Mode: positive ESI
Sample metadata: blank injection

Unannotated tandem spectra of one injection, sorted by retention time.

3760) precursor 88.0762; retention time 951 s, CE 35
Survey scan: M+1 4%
70.0658 175
88.0763 999

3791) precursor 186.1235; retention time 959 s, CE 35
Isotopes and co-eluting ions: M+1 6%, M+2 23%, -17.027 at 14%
67.0548 14
71.0499 10
81.0705 27
121.9668 25
123.1171 29
128.9540 33
144.9275 33
151.0754 20
151.1109 15
170.1182 17
186.1242 999

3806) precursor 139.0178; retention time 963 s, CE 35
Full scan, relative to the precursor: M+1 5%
56.9656 999
97.9916 164
98.0973 113
109.1259 101
121.0406 298

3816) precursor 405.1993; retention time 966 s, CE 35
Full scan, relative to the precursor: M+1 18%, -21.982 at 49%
182.8961 181
197.7814 197
216.2703 192
228.1783 196
335.1579 490
405.1997 999

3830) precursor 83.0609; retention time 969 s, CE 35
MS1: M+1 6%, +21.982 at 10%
50.6577 16
58.2520 16
74.9886 16
83.0610 999

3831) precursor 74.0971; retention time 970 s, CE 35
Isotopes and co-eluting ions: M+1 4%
57.0706 8
74.0971 999

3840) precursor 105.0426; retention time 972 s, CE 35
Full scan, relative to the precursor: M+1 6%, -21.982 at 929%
64.0166 221
87.0559 999
100.0740 120

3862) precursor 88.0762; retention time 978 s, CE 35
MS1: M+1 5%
70.0658 176
88.0762 999

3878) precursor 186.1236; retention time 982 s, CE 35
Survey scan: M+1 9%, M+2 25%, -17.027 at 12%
67.0551 9
81.0702 21
96.8783 10
106.1213 12
121.9662 20
123.0808 19
123.1170 21
128.9537 30
144.9278 16
151.0767 16
168.1034 11
186.1242 999

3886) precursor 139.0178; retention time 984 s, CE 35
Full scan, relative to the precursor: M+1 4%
56.9655 999
97.0654 126
98.0971 134
111.0922 143
121.0402 319
121.0765 109

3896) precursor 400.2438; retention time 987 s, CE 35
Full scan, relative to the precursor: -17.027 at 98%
128.9538 148
145.0868 111
193.1336 999
295.1670 111
313.1770 252
340.6935 101
364.9886 107
365.2050 96

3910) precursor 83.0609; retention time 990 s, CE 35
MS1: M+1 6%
62.4026 14
65.4061 12
72.8106 15
77.0244 14
81.4917 15
83.0610 999
